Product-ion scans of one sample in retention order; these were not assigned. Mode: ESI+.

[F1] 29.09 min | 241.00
n  Mass  Abund
1  117.0786  5
2  152.9286  5
3  213.9930  100
4  223.9773  74
5  232.0041  75

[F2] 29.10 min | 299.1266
n  Mass  Abund
1  130.9390  48
2  153.0142  4
3  187.0015  100
4  238.9747  3
5  243.0654  14
6  250.7933  4

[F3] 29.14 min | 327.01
n  Mass  Abund
1  96.1031  2
2  98.9850  100
3  128.9539  2
4  160.1888  2
5  174.9929  43
6  251.0010  13
7  275.2625  2
8  311.7811  2

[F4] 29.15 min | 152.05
n  Mass  Abund
1  50.8986  1
2  58.0662  13
3  59.0740  20
4  134.0612  1
5  152.0477  100

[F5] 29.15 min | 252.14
n  Mass  Abund
1  59.0503  6
2  98.9850  100
3  104.1077  55
4  109.0730  4
5  132.1024  4
6  161.1205  4
7  174.9935  4
8  176.9891  6
9  223.9776  27
10  241.9882  72

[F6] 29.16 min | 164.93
n  Mass  Abund
1  62.9827  10
2  119.0196  25
3  124.0548  4
4  142.0353  73
5  160.0457  10
6  164.9306  100

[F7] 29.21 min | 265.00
n  Mass  Abund
1  196.9673  3
2  223.9776  48
3  237.9925  1
4  241.9882  100
5  256.0037  35

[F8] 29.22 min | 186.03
n  Mass  Abund
1  83.0865  5
2  88.0225  34
3  121.0087  2
4  130.9392  2
5  139.0186  2
6  142.0688  2
7  145.0089  2
8  163.0187  97
9  181.0293  100
10  182.0328  2

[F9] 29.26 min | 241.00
n  Mass  Abund
1  50.9219  3
2  52.9082  4
3  55.9130  3
4  61.9177  4
5  112.8426  5
6  201.2573  5
7  212.8823  4
8  213.9932  100
9  223.9777  39
10  232.0034  73

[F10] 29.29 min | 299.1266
n  Mass  Abund
1  57.0709  4
2  130.9390  50
3  153.0145  7
4  187.0015  100
5  243.0642  16

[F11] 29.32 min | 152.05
n  Mass  Abund
1  58.0662  11
2  59.0740  16
3  152.0478  100

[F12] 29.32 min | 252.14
n  Mass  Abund
1  59.0502  4
2  67.0788  4
3  69.0346  6
4  98.9850  100
5  104.1078  59
6  132.1022  14
7  147.8444  4
8  174.9928  7
9  223.9772  28
10  241.9883  69

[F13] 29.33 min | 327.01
n  Mass  Abund
1  57.0686  2
2  88.0766  2
3  97.1119  2
4  98.9850  100
5  150.8241  2
6  174.9929  55
7  250.9776  2
8  251.0002  18
9  258.9261  2

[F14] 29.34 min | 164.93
n  Mass  Abund
1  62.9828  9
2  87.0778  4
3  95.0861  4
4  119.0195  35
5  124.0247  5
6  137.0300  6
7  142.0353  75
8  143.0362  5
9  160.0458  8
10  164.9308  100

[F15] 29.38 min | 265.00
n  Mass  Abund
1  196.9666  1
2  223.9774  47
3  241.9881  100
4  256.0038  29

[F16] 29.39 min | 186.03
n  Mass  Abund
1  83.0865  5
2  88.0225  38
3  121.0085  5
4  128.9538  2
5  130.9389  2
6  139.0186  5
7  142.0687  1
8  163.0187  100
9  181.0293  99
10  182.0329  2

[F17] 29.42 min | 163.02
n  Mass  Abund
1  51.0378  6
2  105.0342  85
3  136.9502  10
4  163.0185  100

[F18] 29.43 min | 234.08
n  Mass  Abund
1  63.9705  6
2  102.9384  6
3  112.0740  11
4  128.9540  71
5  144.9937  84
6  149.0606  7
7  179.1069  7
8  234.0762  100

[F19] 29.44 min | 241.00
n  Mass  Abund
1  63.9875  4
2  148.8184  5
3  213.9932  100
4  223.9780  54
5  232.0037  70

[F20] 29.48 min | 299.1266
n  Mass  Abund
1  57.0710  4
2  130.9392  48
3  153.0134  7
4  187.0016  100
5  188.0046  5
6  243.0646  17

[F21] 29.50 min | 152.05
n  Mass  Abund
1  58.0662  14
2  59.0740  14
3  81.9018  1
4  152.0477  100

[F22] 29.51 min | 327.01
n  Mass  Abund
1  86.0376  2
2  98.9849  100
3  128.9546  2
4  174.9928  49
5  212.8908  3
6  242.1385  3
7  251.0006  11
8  277.9056  2
9  294.1854  2
10  314.0738  3

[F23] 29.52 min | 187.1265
n  Mass  Abund
1  83.0865  15
2  88.0225  91
3  105.0488  3
4  128.9540  3
5  130.9391  7
6  142.0690  2
7  163.0186  28
8  181.0291  27
9  182.0326  5
10  187.1270  100

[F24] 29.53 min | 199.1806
n  Mass  Abund
1  69.0708  9
2  74.0974  100
3  83.0864  3
4  100.0764  31
5  111.1176  14
6  116.9727  2
7  117.1030  2
8  131.9961  3
9  175.9861  14
10  199.1815  77

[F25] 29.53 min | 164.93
n  Mass  Abund
1  62.9827  20
2  81.9924  3
3  119.0198  23
4  127.9438  4
5  137.0300  7
6  142.0355  70
7  160.0463  7
8  164.9306  100

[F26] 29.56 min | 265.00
n  Mass  Abund
1  196.9673  2
2  223.9774  40
3  241.9882  100
4  256.0040  28

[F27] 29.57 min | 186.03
n  Mass  Abund
1  83.0865  2
2  88.0224  33
3  121.0081  4
4  130.9393  2
5  139.0188  3
6  163.0187  96
7  164.0222  1
8  165.1425  1
9  181.0293  100
10  182.0327  2

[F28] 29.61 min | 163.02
n  Mass  Abund
1  51.0656  4
2  105.0341  67
3  136.9502  10
4  139.0187  9
5  163.0188  100

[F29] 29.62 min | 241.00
n  Mass  Abund
1  57.0546  4
2  120.0823  5
3  143.0815  5
4  152.1770  4
5  196.9671  5
6  212.8815  6
7  213.9935  100
8  223.9780  58
9  232.0035  66

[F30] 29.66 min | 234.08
n  Mass  Abund
1  88.0224  8
2  112.0735  12
3  128.9540  97
4  144.9931  77
5  149.0606  9
6  234.0771  100

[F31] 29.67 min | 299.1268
n  Mass  Abund
1  57.9934  3
2  130.9390  48
3  153.0138  7
4  187.0017  100
5  243.0650  16

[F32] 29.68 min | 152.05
n  Mass  Abund
1  58.0662  14
2  59.0740  16
3  74.0238  1
4  89.0607  1
5  134.0608  1
6  152.0477  100

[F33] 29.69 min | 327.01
n  Mass  Abund
1  98.9849  100
2  174.9928  52
3  200.0760  2
4  212.2614  2
5  232.1326  2
6  251.0010  17

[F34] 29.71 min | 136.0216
n  Mass  Abund
1  62.9827  3
2  91.9879  3
3  136.0220  100

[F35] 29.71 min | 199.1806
n  Mass  Abund
1  69.0709  12
2  72.0453  3
3  74.0974  100
4  83.0865  3
5  100.0765  35
6  111.1175  15
7  116.9725  4
8  157.9756  3
9  175.9858  13
10  199.1814  75

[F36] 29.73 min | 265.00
n  Mass  Abund
1  149.0242  1
2  196.9661  3
3  223.9775  44
4  237.9948  1
5  241.9882  100
6  251.9841  1
7  256.0039  34

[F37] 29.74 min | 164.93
n  Mass  Abund
1  62.9828  16
2  119.0197  20
3  142.0353  68
4  160.0455  18
5  164.9306  100

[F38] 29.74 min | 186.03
n  Mass  Abund
1  83.0864  4
2  88.0224  30
3  121.0080  2
4  128.9542  2
5  130.9390  2
6  139.0185  2
7  163.0186  100
8  164.0219  2
9  181.0293  97
10  182.0329  2

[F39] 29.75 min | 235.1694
n  Mass  Abund
1  57.0711  2
2  118.8425  2
3  128.9539  24
4  179.1075  5
5  214.8360  2
6  235.1700  100

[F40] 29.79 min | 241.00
n  Mass  Abund
1  50.9740  3
2  59.9889  3
3  61.9087  4
4  102.9887  4
5  119.1291  5
6  175.9233  4
7  213.9933  100
8  223.9779  54
9  232.0034  67

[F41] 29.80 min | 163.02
n  Mass  Abund
1  99.8935  6
2  105.0342  71
3  136.9502  11
4  163.0189  100

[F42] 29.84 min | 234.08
n  Mass  Abund
1  56.9921  5
2  88.0228  7
3  97.8600  5
4  112.0739  8
5  128.9542  82
6  144.9934  81
7  149.0599  6
8  205.1234  7
9  207.9329  7
10  234.0763  100

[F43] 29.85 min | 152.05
n  Mass  Abund
1  58.0661  13
2  59.0740  19
3  152.0477  100

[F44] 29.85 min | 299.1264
n  Mass  Abund
1  57.0710  5
2  130.9392  49
3  153.0138  8
4  187.0016  100
5  243.0641  17

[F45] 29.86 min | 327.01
n  Mass  Abund
1  71.9143  2
2  98.9849  100
3  128.9534  3
4  174.9928  50
5  251.0009  18
6  311.2020  2

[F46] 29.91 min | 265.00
n  Mass  Abund
1  196.9666  1
2  223.9775  41
3  241.9881  100
4  256.0038  31

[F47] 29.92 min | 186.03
n  Mass  Abund
1  83.0866  6
2  88.0224  34
3  121.0085  2
4  128.9543  5
5  130.9392  2
6  139.0184  3
7  163.0186  99
8  164.0214  2
9  181.0292  100
10  182.0329  2

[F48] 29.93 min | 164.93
n  Mass  Abund
1  62.9828  7
2  65.0107  3
3  89.9428  4
4  101.0094  8
5  106.0376  5
6  119.0198  31
7  137.0293  4
8  142.0353  79
9  160.0465  7
10  164.9307  100

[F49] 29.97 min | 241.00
n  Mass  Abund
1  95.1232  4
2  184.0618  5
3  212.8959  5
4  213.9932  100
5  223.9773  61
6  232.0038  70
7  234.8243  5

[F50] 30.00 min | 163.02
n  Mass  Abund
1  105.0343  78
2  121.0082  9
3  136.9508  11
4  139.0190  15
5  149.9439  6
6  163.0187  100

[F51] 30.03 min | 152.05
n  Mass  Abund
1  54.0279  1
2  58.0662  12
3  59.0741  18
4  65.9905  1
5  80.9959  1
6  88.9729  1
7  152.0478  100

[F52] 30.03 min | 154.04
n  Mass  Abund
1  58.0662  70
2  59.0740  100
3  95.0608  15
4  131.9624  22
5  149.9725  54

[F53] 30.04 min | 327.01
n  Mass  Abund
1  89.0388  2
2  98.9849  100
3  108.0311  2
4  118.8804  2
5  174.9926  50
6  200.0039  2
7  250.9997  16

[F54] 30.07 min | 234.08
n  Mass  Abund
1  110.8532  8
2  112.0742  11
3  120.9993  8
4  128.9541  80
5  144.9931  91
6  234.0765  100

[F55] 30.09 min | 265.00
n  Mass  Abund
1  196.9668  1
2  223.9773  40
3  241.9880  100
4  251.9845  1
5  256.0038  32

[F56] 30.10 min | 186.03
n  Mass  Abund
1  83.0865  2
2  88.0225  29
3  121.0080  2
4  128.9537  2
5  130.9395  2
6  139.0182  2
7  145.0079  1
8  163.0186  100
9  181.0292  99
10  182.0333  2

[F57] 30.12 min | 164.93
n  Mass  Abund
1  62.9830  8
2  95.9177  3
3  119.0195  21
4  124.0251  4
5  137.0302  6
6  142.0357  90
7  160.0461  8
8  164.9309  100

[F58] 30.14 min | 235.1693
n  Mass  Abund
1  51.9758  1
2  57.0709  4
3  73.9441  2
4  87.9353  2
5  128.9541  20
6  144.9934  7
7  179.1078  8
8  187.1036  2
9  212.8883  2
10  235.1700  100

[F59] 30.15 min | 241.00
n  Mass  Abund
1  213.9930  100
2  223.9778  50
3  232.0039  56

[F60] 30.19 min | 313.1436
n  Mass  Abund
1  91.0550  100
2  149.0239  53
3  281.7177  5

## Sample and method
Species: Sphingomonas_sp
Acquired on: Q Exactive
Preparation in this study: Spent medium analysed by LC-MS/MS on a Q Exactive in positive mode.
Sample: method: Q Exactive, positive mode, LC-MS/MS; material: spent medium; strain: URHD0057; treatment: bacterial isolate incubation in plant exudates
Project: Avena isolates exudates uptake
